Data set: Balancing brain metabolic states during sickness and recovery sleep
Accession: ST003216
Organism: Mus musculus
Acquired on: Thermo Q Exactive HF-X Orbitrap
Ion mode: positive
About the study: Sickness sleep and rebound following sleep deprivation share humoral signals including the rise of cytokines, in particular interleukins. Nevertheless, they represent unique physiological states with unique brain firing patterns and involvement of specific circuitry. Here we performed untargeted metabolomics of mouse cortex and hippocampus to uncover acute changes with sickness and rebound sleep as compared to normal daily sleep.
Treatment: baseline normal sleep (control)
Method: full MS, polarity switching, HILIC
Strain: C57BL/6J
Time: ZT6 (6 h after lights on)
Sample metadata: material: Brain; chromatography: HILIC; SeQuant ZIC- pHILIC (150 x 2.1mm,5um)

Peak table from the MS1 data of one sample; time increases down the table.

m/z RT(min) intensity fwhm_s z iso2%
122.0811 17.10 2.6e6 8 - -
176.9668 17.10 7.2e5 14 - -
193.9928 17.10 2.7e5 17 - -
728.8061 17.12 6.4e5 153 - -
119.0854 17.12 3.1e5 35 - -
95.9965 17.12 1.9e5 11 - -
116.1069 17.12 1.2e5 91 - -
124.0869 17.14 8.2e5 29 - -
193.9766 17.14 2.7e5 80 - -
352.8796 17.14 2.6e5 46 - -
228.1230 17.14 1.3e5 151 - -
334.9240 17.16 2.0e5 94 - -
214.1016 17.18 1.3e5 54 - -
369.9613 17.20 9.6e5 159 - -
352.9224 17.22 3.5e5 25 - -
176.9665 17.23 6.4e5 25 - -
176.9844 17.23 1.6e5 41 - -
122.0811 17.25 2.7e6 11 - -
721.8885 17.25 1.2e5 56 - -
91.0542 17.27 9.0e5 212 - -
95.9965 17.31 1.7e5 8 - -
158.9606 17.33 3.3e6 107 - -
352.9476 17.33 3.9e5 57 - -
168.0688 17.33 2.2e5 190 - -
239.9669 17.33 1.9e5 63 - -
352.8825 17.35 2.9e5 45 - -
176.9579 17.35 1.6e5 9 - -
98.9841 17.38 1.3e6 15 - -
194.0004 17.38 5.2e5 3 - -
135.1015 17.40 2.5e6 9 - -
176.9907 17.40 7.0e5 16 - -
122.0811 17.42 2.8e6 28 - -
86.0600 17.42 1.0e6 42 - -
104.1069 17.42 1.8e5 28 - -
132.1018 17.44 2.1e6 15 - -
212.0890 17.44 4.4e5 44 - -
140.0107 17.44 1.7e5 126 - -
193.9925 17.46 2.9e5 30 - -
95.9965 17.48 1.5e5 12 - -
280.9934 17.50 4.9e5 178 - -
194.0007 17.52 7.1e5 6 - -
352.9869 17.52 2.7e5 159 - -
194.0038 17.52 2.5e5 7 - -
176.9572 17.52 1.7e5 28 - -
120.0654 17.52 1.3e5 24 - -
904.7707 17.54 5.4e5 142 - -
553.8455 17.54 1.5e5 87 - -
135.1015 17.55 2.5e6 15 - -
124.0968 17.55 2.4e6 34 - -
152.1281 17.55 1.5e6 61 - -
132.1019 17.57 2.1e6 8 - -
199.9871 17.59 1.3e6 165 - -
176.9668 17.59 6.8e5 34 - -
176.9908 17.59 6.4e5 7 - -
95.9965 17.63 1.8e5 8 - -
98.9841 17.65 1.2e6 6 - -
124.0869 17.65 7.8e5 11 - -
596.8510 17.65 1.2e5 151 - -
280.0343 17.65 1.2e5 145 - -
880.8260 17.67 9.5e5 152 - -
212.0901 17.67 4.0e5 38 - -
98.9841 17.72 1.2e6 5 - -
374.9042 17.72 3.3e5 62 - -
257.9774 17.72 2.8e5 165 - -
223.0634 17.72 2.4e5 105 - -
164.1644 17.74 1.6e5 77 - -
124.0869 17.76 7.7e5 19 - -
392.9145 17.78 2.3e5 142 - -
545.9251 17.78 1.7e5 134 - -
352.9519 17.78 1.7e5 20 - -
200.1725 17.78 1.6e5 11 - -
551.8695 17.78 1.4e5 97 - -
176.9740 17.80 1.5e6 11 1 -
212.0982 17.80 1.1e6 6 - -
176.9667 17.80 7.5e5 34 - -
212.0892 17.80 4.6e5 12 - -
193.9926 17.80 2.7e5 30 - -
706.8663 17.80 1.6e5 92 - -
214.0990 17.82 4.4e5 184 - -
135.1015 17.84 2.5e6 16 - -
132.1019 17.84 2.2e6 8 - -
176.9670 17.84 7.0e5 37 - -
176.9508 17.84 4.1e5 12 - -
194.0190 17.84 2.7e5 161 - -
95.9965 17.84 1.5e5 11 - -
510.8880 17.84 1.3e5 127 - -
210.0795 17.85 1.8e5 76 - -
176.9518 17.87 7.1e5 42 - -
213.0947 17.87 3.6e5 165 - -
176.9802 17.87 1.5e5 55 - -
721.8887 17.87 1.3e5 89 - -
308.0908 17.89 1.5e5 47 - -
122.0811 17.91 2.5e6 7 - -
124.0968 17.91 2.1e6 16 - -
195.1226 17.91 2.3e5 19 - -
393.9071 17.91 1.8e5 110 - -
392.2870 17.91 1.3e5 27 - -
176.9639 17.93 2.9e5 17 - -
352.9908 17.93 2.6e5 149 - -
352.9144 17.93 1.2e5 18 - -
415.9306 17.95 2.0e5 144 - -
176.9531 17.97 5.5e5 33 - -
212.0890 17.97 5.2e5 80 - -
212.1192 17.97 4.5e5 35 - -
193.9927 17.97 2.8e5 20 - -
95.9965 17.97 2.0e5 5 - -
122.0811 17.99 2.4e6 9 - -
352.9219 17.99 4.1e5 55 - -
98.9841 18.00 1.2e6 38 - -
146.1175 18.00 2.2e5 126 - -
377.9471 18.00 2.0e5 144 - -
176.9900 18.02 7.0e5 38 - -
194.0028 18.02 3.0e5 47 - -
124.0869 18.04 7.2e5 5 - -
132.1019 18.06 2.3e6 14 - -
72.0807 18.08 1.4e5 25 - -
122.0811 18.10 2.6e6 34 - -
212.0902 18.10 5.0e5 72 - -
352.9230 18.10 4.3e5 53 - -
95.9965 18.10 1.6e5 8 - -
193.9934 18.12 3.0e5 12 - -
360.9204 18.12 2.2e5 86 - -
584.8182 18.14 1.6e5 141 - -
83.0491 18.14 1.4e5 12 - -
213.0920 18.16 2.0e5 184 - -
176.9843 18.16 1.7e5 9 - -
85.0647 18.16 1.6e5 81 - -
352.9517 18.16 1.4e5 7 - -
176.9577 18.17 1.3e5 23 - -
135.1015 18.19 2.7e6 20 - -
124.0968 18.19 2.4e6 10 - -
86.0600 18.19 1.1e6 43 - -
176.9668 18.19 7.7e5 36 - -
95.9964 18.19 1.4e5 5 - -
193.9927 18.21 3.7e5 17 - -
176.9782 18.23 2.8e5 30 - -
123.0844 18.23 1.4e5 72 - -
97.0049 18.23 1.3e5 131 - -
552.8442 18.25 1.9e6 157 - -
352.9177 18.25 1.7e5 14 - -
536.8843 18.31 4.9e5 156 - -
176.9767 18.32 4.8e5 9 - -
176.9675 18.34 5.6e5 9 - -
212.1030 18.34 1.8e5 8 - -
213.1008 18.34 1.5e5 11 - -
352.9512 18.34 1.3e5 7 - -
352.9243 18.36 3.4e5 12 - -
926.7540 18.36 1.6e5 34 - -
125.0597 18.36 1.3e5 37 - -
124.0968 18.38 2.2e6 12 - -
726.8304 18.38 1.5e5 16 - -
212.1010 18.40 4.9e5 61 - -
194.0030 18.40 2.8e5 49 - -
535.8882 18.40 1.7e5 28 - -
95.9966 18.40 1.5e5 11 - -
176.9757 18.42 8.0e5 91 - -
135.1015 18.49 2.8e6 19 - -
132.1019 18.49 2.3e6 14 - -
126.0549 18.49 2.7e5 203 - -
171.1127 18.51 3.2e6 118 - -
214.0907 18.51 2.7e6 122 - -
904.7841 18.51 3.8e5 30 - -
195.1227 18.51 2.7e5 29 - -
430.0882 18.51 1.6e5 24 - -
124.0968 18.55 2.2e6 9 - -
95.9965 18.55 1.4e5 10 - -
176.0919 18.55 1.3e5 69 - -
135.1015 18.57 2.5e6 5 - -
174.1488 18.57 1.7e5 82 - -
187.1328 18.59 1.3e5 45 - -
193.9928 18.61 2.9e5 35 - -
212.1022 18.62 4.0e5 8 - -
352.9509 18.62 3.0e5 27 - -
411.9173 18.66 4.3e5 167 - -
529.9021 18.66 3.9e5 150 - -
135.1015 18.68 2.7e6 7 - -
550.8680 18.68 6.1e5 151 - -
124.0968 18.70 2.4e6 20 - -
352.9231 18.70 3.9e5 27 - -
176.9887 18.70 3.0e5 19 - -
99.0804 18.70 1.9e5 140 - -
217.9977 18.72 2.9e6 20 1 -
176.9669 18.72 7.6e5 24 - -
124.0869 18.72 6.2e5 6 - -
236.9502 18.76 2.8e5 64 - -
371.1006 18.76 2.2e5 71 - -
95.9966 18.76 1.6e5 12 - -
235.9662 18.78 1.6e6 116 - -
136.0216 18.78 1.5e6 29 - -
98.9841 18.78 1.2e6 19 - -
176.9519 18.78 7.1e5 41 - -
410.9460 18.78 2.5e5 25 - -
69.0699 18.78 1.9e5 111 - -
229.1433 18.78 1.9e5 75 - -
95.0491 18.78 1.8e5 69 - -
120.0236 18.78 1.6e5 15 - -
159.1016 18.78 1.2e5 23 - -
212.0707 18.79 4.5e5 24 - -
705.8658 18.81 1.7e5 153 - -
95.9966 18.81 1.5e5 14 - -
